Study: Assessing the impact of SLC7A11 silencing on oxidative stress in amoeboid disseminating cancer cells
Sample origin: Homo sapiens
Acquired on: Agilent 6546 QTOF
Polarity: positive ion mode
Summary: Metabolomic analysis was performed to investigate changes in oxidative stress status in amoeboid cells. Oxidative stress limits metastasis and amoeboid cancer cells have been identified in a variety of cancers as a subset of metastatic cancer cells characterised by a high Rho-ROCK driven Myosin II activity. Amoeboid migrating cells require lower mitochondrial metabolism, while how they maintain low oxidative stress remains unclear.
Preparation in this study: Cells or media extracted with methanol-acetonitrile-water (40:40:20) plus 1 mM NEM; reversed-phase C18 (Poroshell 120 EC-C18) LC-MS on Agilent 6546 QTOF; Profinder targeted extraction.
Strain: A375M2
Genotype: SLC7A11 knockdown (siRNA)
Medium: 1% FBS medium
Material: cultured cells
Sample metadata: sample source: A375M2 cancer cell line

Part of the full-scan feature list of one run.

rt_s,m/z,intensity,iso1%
684,1024.839,4.9e3,-
686,780.752,4.4e3,-
687,218.888,1.1e4,-
687,648.356,1.0e4,83
687,372.869,9.6e3,-
687,200.928,4.6e3,-
687,742.804,4.4e3,-
687,398.873,4.4e3,-
687,414.840,4.2e3,-
688,434.842,1.9e4,-
688,298.869,1.9e4,-
688,450.808,1.3e4,-
688,258.880,9.9e3,-
688,375.039,8.2e3,-
688,440.858,7.4e3,-
688,632.785,6.9e3,-
688,236.908,6.9e3,-
688,352.933,6.2e3,-
688,326.867,6.0e3,-
688,654.767,5.6e3,-
688,670.733,4.9e3,-
688,462.840,4.7e3,-
688,676.749,4.4e3,-
688,233.890,4.4e3,-
688,200.899,3.9e3,-
689,566.842,1.7e4,-
689,304.885,8.2e3,-
689,410.816,7.4e3,-
689,626.769,7.3e3,-
689,648.751,6.3e3,-
689,105.044,5.1e3,-
689,282.902,4.0e3,-
689,478.806,4.0e3,-
689,550.868,3.9e3,-
690,196.916,1.3e4,-
690,670.368,8.7e3,82
690,282.891,8.1e3,-
690,224.905,4.5e3,-
691,218.046,2.0e4,-
691,574.029,1.7e4,22
691,169.096,1.6e4,-
691,596.010,8.0e3,-
691,749.991,7.3e3,-
691,293.134,6.1e3,-
691,440.859,5.9e3,-
691,136.042,4.6e3,-
691,771.971,4.5e3,-
691,174.877,4.4e3,-
691,200.936,4.0e3,-
691,558.055,3.9e3,-
692,692.381,6.6e3,-
692,204.038,4.9e3,-
692,202.179,4.0e3,-
692,182.926,3.8e3,-
693,469.252,7.6e3,-
693,261.127,4.5e3,-
693,217.102,4.2e3,-
694,240.148,8.2e3,-
694,764.785,4.4e3,-
695,313.114,1.4e4,-
695,130.064,1.2e4,-
695,132.079,9.2e3,-
695,158.082,9.0e3,-
695,103.053,9.0e3,-
695,483.927,7.4e3,-
695,374.914,6.4e3,-
695,146.059,6.1e3,-
695,144.079,6.1e3,-
695,505.040,5.8e3,-
695,263.136,4.6e3,-
696,104.048,5.0e3,-
698,588.821,8.8e3,-
698,498.603,5.7e3,-
699,201.101,4.2e3,-
700,396.884,6.5e3,-
701,513.277,4.4e3,-
702,443.187,6.0e3,-
702,396.898,5.5e3,-
702,1038.618,4.0e3,-
703,275.104,1.2e4,-
703,1006.679,4.6e3,-
704,251.123,6.1e3,-
705,922.006,6.0e3,-
705,896.668,5.2e3,-
705,345.185,4.8e3,-
705,921.989,4.4e3,-
706,1075.540,4.6e3,-
707,200.142,8.8e3,-
708,1073.196,6.3e3,-
708,103.955,6.0e3,-
708,1071.285,4.9e3,119
709,261.129,4.3e3,-
711,1073.367,4.8e3,-
712,239.087,7.3e3,-
713,134.070,1.7e4,-
714,1121.453,5.9e3,250
715,1120.530,1.6e4,75
715,1123.646,6.8e3,109
715,1052.740,6.4e3,116
715,1215.985,5.9e3,-
715,1138.853,5.6e3,-
715,1124.234,5.2e3,-
716,1050.428,1.7e4,-
716,1201.774,1.7e4,-
716,1201.915,1.7e4,-
716,1200.417,1.6e4,-
716,1120.253,1.6e4,-
716,1050.304,1.6e4,-
716,1121.861,1.6e4,41
716,1200.206,1.6e4,-
716,1050.554,1.5e4,-
716,1123.323,1.5e4,-
716,1051.804,1.4e4,-
716,1201.704,1.4e4,-
716,1201.848,1.4e4,-
716,1200.132,1.4e4,83
716,1050.368,1.3e4,-
716,1051.614,1.3e4,-
716,1051.678,1.2e4,-
716,1121.992,1.2e4,68
716,1202.136,1.2e4,-
716,1052.993,1.2e4,-
716,1292.441,1.1e4,-
716,1200.063,1.1e4,114
716,1123.118,1.0e4,-
716,1294.303,1.0e4,-
716,1294.221,1.0e4,-
716,1053.174,9.8e3,78
716,1203.554,9.4e3,-
716,1052.000,9.1e3,-
716,1201.485,9.1e3,179
716,1295.987,8.7e3,-
716,1122.189,8.6e3,-
716,1216.061,8.5e3,-
716,1204.847,8.5e3,-
716,1050.249,8.4e3,-
716,1203.693,7.8e3,-
716,1122.014,7.7e3,-
716,1205.052,7.6e3,-
716,1052.054,7.5e3,-
716,1051.942,7.4e3,-
716,1050.117,6.9e3,174
716,1119.995,6.8e3,251
716,1214.413,6.7e3,-
716,1122.846,6.6e3,204
716,1136.452,6.4e3,-
716,1220.764,6.2e3,-
716,1133.725,6.2e3,-
716,1135.513,5.9e3,-
716,1205.209,5.7e3,-
716,1121.392,5.4e3,266
716,1122.712,5.2e3,236
717,1120.263,1.8e4,-
717,1121.658,1.8e4,-
717,1200.346,1.7e4,-
717,1203.271,1.6e4,-
717,1121.927,1.4e4,63
717,1123.258,1.3e4,64
717,1120.520,1.3e4,97
717,1292.523,1.2e4,-
717,988.699,1.2e4,49
717,988.641,1.2e4,-
717,1203.416,1.2e4,-
717,1120.053,1.1e4,149
717,1050.493,1.1e4,62
717,1051.927,1.1e4,84
717,1051.757,1.1e4,-
717,1201.558,1.0e4,-
717,1051.865,1.0e4,67
717,1053.058,1.0e4,-
717,1202.206,1.0e4,101
717,1214.555,9.2e3,-
717,1200.709,8.7e3,-
717,1124.721,8.7e3,-
717,1050.183,8.6e3,108
717,1292.602,8.3e3,-
717,1205.128,8.2e3,-
717,1294.376,8.2e3,-
717,1204.765,8.0e3,-
717,989.935,7.9e3,-
717,1124.451,7.7e3,-
717,1053.301,7.7e3,-
717,1215.840,7.7e3,-
717,1125.842,7.5e3,-
717,1133.456,7.4e3,-
717,1295.829,7.1e3,-
717,1134.844,7.0e3,-
717,1122.784,6.6e3,180
717,1054.420,6.5e3,-
717,1199.923,6.0e3,137
717,1053.121,5.8e3,-
717,1294.517,5.3e3,-
718,1051.742,1.4e4,-
718,1120.127,1.2e4,145
718,1121.847,1.1e4,56
718,1203.351,1.1e4,-
718,1122.049,1.0e4,-
718,1120.590,1.0e4,109
718,1201.935,9.6e3,-
718,1200.508,9.2e3,-
718,1053.111,9.1e3,78
718,1203.568,9.0e3,-
718,1054.241,8.8e3,-
718,345.186,8.8e3,-
718,1203.123,8.5e3,111
718,1123.585,8.0e3,82
718,1292.534,7.8e3,-
718,1292.368,7.8e3,-
718,1120.605,7.7e3,-
718,1054.552,7.2e3,-
718,1133.587,7.0e3,-
718,1204.905,6.9e3,-
718,1132.129,6.0e3,-
718,1199.990,5.9e3,-
718,1124.465,5.7e3,-
719,162.126,1.7e4,-
719,1292.835,8.9e3,-
719,1123.394,7.5e3,-
719,1119.980,6.0e3,285
719,1064.241,5.6e3,-
720,1051.879,7.2e3,-
720,989.993,6.6e3,-
721,196.915,8.7e3,-
721,1209.206,5.1e3,-
722,279.118,1.2e4,-
722,1063.800,7.0e3,-
722,396.891,6.0e3,-
722,1212.347,5.6e3,-
723,1209.133,5.6e3,-
724,120.079,6.4e3,-
724,374.914,5.9e3,-
724,102.942,4.3e3,-
725,335.097,8.7e3,-
725,103.053,8.0e3,-
725,475.320,5.1e3,-
727,389.211,8.5e3,-
727,396.896,5.2e3,-
728,632.782,5.0e3,-
728,246.932,5.0e3,-
728,394.850,4.5e3,-
731,218.938,6.1e3,-
732,372.868,4.9e3,-
732,257.133,4.1e3,-
732,282.891,3.9e3,-
733,956.710,4.2e3,-
733,1182.648,3.8e3,-
734,433.236,7.1e3,-
735,328.329,8.9e3,-
735,818.690,4.1e3,-
738,537.391,4.6e3,-
739,935.063,4.0e3,-
740,477.262,8.0e3,-
740,1012.579,5.1e3,-
741,1122.724,4.3e3,-
742,140.949,8.9e3,-
742,992.744,8.1e3,-
742,377.214,7.1e3,-
742,1082.995,6.0e3,-
742,994.568,5.4e3,-
742,1104.429,5.0e3,-
742,936.371,4.9e3,-
742,1071.807,4.4e3,-
743,992.570,8.2e3,86
743,992.993,6.4e3,-
743,934.995,5.5e3,-
743,916.536,4.9e3,-
743,936.298,4.7e3,-
743,934.836,4.5e3,-
743,934.918,4.0e3,-
744,1082.808,7.0e3,-
744,916.609,6.7e3,-
744,916.451,6.7e3,-
744,1082.906,6.0e3,-
744,868.210,5.9e3,-
744,916.379,5.8e3,-
744,1083.172,5.6e3,-
744,868.137,5.1e3,-
744,852.709,4.9e3,-
744,1012.324,4.8e3,100
744,109.942,4.7e3,-
744,982.405,4.7e3,-
744,851.204,4.1e3,-
744,1104.351,4.0e3,-
745,802.729,7.4e3,-
745,482.267,6.8e3,-
745,1082.713,5.4e3,-
745,1082.889,5.0e3,-
745,1012.907,4.6e3,-
745,293.133,4.5e3,-
745,261.127,4.5e3,-
746,460.286,9.5e3,-
746,992.822,6.2e3,-
746,994.659,5.3e3,-
746,992.838,5.1e3,-
746,1022.824,4.8e3,-
746,926.228,4.6e3,-
746,936.451,4.5e3,-
746,648.747,3.8e3,-
747,103.954,4.5e3,-
748,294.182,1.6e4,-
748,176.142,1.1e4,-
748,322.177,1.1e4,-
748,126.935,4.7e3,-
749,372.149,1.3e4,-
751,443.186,1.6e4,-
752,931.846,9.3e3,-
752,1280.420,7.3e3,-
752,1304.647,7.1e3,89
752,1158.140,6.9e3,-
752,1304.771,6.9e3,-
752,1136.714,6.6e3,-
752,1141.255,5.9e3,-
752,931.589,5.5e3,-
752,1302.911,5.1e3,-
752,949.116,5.1e3,-
752,1157.905,5.0e3,-
753,929.669,1.8e4,-
753,929.758,1.7e4,-
753,1138.254,1.2e4,126
753,1040.224,1.1e4,-
753,1024.617,1.0e4,-
753,1040.134,9.4e3,-
753,1039.935,8.7e3,79
753,1042.319,8.4e3,-
753,1159.806,8.0e3,-
753,1025.030,7.9e3,-
753,1155.922,7.8e3,-
753,1305.034,7.7e3,-
753,1157.919,7.4e3,-
753,1026.327,7.3e3,-
753,1304.783,7.1e3,-
753,1282.658,7.0e3,79
753,1159.920,7.0e3,-
753,1485.605,6.9e3,-
753,1460.493,6.8e3,-
753,1304.516,6.6e3,85
753,1304.897,6.5e3,-
753,1302.784,6.2e3,-
753,1175.029,6.2e3,-
753,1485.471,6.1e3,-
753,930.042,5.8e3,-
753,1140.031,5.5e3,103
753,1039.731,5.2e3,-
753,1182.019,5.2e3,-
753,1026.136,4.6e3,122
754,1278.294,1.7e4,-
754,1155.590,1.5e4,-
754,929.851,1.5e4,-
754,1022.237,1.4e4,162
754,1299.660,1.4e4,82
754,1460.328,1.3e4,-
754,1460.184,1.3e4,-
754,1024.833,1.3e4,-
754,1024.540,1.1e4,84
754,1155.367,1.1e4,128
754,931.577,1.1e4,-
754,1299.527,1.1e4,55
754,1138.491,1.0e4,-
754,1460.751,9.0e3,-
754,1282.534,9.0e3,99
754,1158.025,8.9e3,-
754,931.756,8.7e3,-
754,1022.129,8.6e3,-
754,945.666,7.9e3,-
754,1042.226,7.6e3,-
754,1027.028,7.6e3,-
754,852.200,7.4e3,-
754,1460.767,7.4e3,-
754,1156.148,7.1e3,-
754,1042.125,6.9e3,125
754,1025.230,6.6e3,-
754,1485.179,6.5e3,-
754,1485.900,6.4e3,-
754,1463.470,6.4e3,-
754,1160.245,6.3e3,124
754,1283.407,6.3e3,-
754,1321.781,6.2e3,-
754,1039.917,6.2e3,112
754,1043.930,6.1e3,77
754,1175.249,6.1e3,-
754,1136.069,5.8e3,-
754,1044.229,5.7e3,-
754,1043.829,5.7e3,-
754,1156.020,5.6e3,-
754,1042.031,5.5e3,-
754,1158.474,5.4e3,-
754,947.657,5.2e3,-
754,1135.476,5.0e3,99
754,1175.143,4.9e3,-
754,396.895,4.5e3,-
755,1135.712,1.9e4,197
755,929.579,1.7e4,-
755,1135.702,1.7e4,212
755,1022.836,1.6e4,-
755,929.488,1.5e4,-
755,1155.477,1.4e4,-
755,1024.632,1.4e4,-
755,929.944,1.3e4,-
755,1460.474,1.3e4,-
755,1138.692,1.2e4,-
